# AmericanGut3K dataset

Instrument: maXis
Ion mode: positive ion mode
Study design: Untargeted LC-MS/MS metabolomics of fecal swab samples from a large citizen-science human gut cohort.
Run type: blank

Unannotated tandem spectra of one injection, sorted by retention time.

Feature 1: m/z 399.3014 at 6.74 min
Strong [>25%] at m/z 399.306.
Medium [5-25%] at m/z 101.094, 110.069, 159.111, 184.129, 256.815, 341.211, 356.195, 377.215, 379.314.

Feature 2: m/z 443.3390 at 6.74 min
Strong [>25%] at m/z 80.947, 82.926, 119.085, 174.991, 245.149, 341.237, 362.903, 424.297, 424.363, 440.418.

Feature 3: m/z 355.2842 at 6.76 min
Strong [>25%] at m/z 331.303, 355.280.
Medium [5-25%] at m/z 99.063, 118.074, 313.280, 314.289, 331.269, 332.302, 333.015, 349.318.

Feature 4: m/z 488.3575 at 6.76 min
Strong [>25%] at m/z 126.127, 142.931, 161.075, 309.043, 311.787, 314.274, 375.822, 382.200, 437.950, 472.241.

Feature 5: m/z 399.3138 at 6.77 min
Strong [>25%] at m/z 140.051, 201.073, 241.899, 299.165, 313.825, 367.005, 373.214, 379.006, 379.332, 397.217.

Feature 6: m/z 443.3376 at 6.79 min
Strong [>25%] at m/z 443.335.
Medium [5-25%] at m/z 151.076, 192.895, 213.124, 288.149, 294.883, 298.818, 386.054, 439.460, 440.990.

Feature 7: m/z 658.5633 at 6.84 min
Strong [>25%] at m/z 97.028, 338.301, 378.334, 563.509, 615.153, 640.557, 641.565, 642.565, 656.550, 656.603.

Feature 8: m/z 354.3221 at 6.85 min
Strong [>25%] at m/z 77.006, 131.088, 135.085, 148.899, 179.069, 267.245, 308.300, 308.904, 331.295, 354.322.

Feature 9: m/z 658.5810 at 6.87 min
Strong [>25%] at m/z 378.343, 658.580.
Medium [5-25%] at m/z 102.057, 242.284, 318.131, 338.303, 360.292, 640.558, 641.566, 655.366.

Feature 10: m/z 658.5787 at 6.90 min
Strong [>25%] at m/z 658.576.
Medium [5-25%] at m/z 83.049, 87.043, 102.056, 109.102, 303.270, 342.322, 377.320, 383.180, 656.554.

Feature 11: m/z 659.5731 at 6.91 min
Strong [>25%] at m/z 640.568, 656.582, 659.582.
Medium [5-25%] at m/z 102.053, 136.059, 163.121, 242.281, 338.312, 362.321, 563.510.

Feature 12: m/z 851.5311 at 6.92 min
Strong [>25%] at m/z 851.531.
Medium [5-25%] at m/z 264.852, 291.205, 297.042, 299.263, 512.390, 539.014, 847.602, 848.587, 850.027.
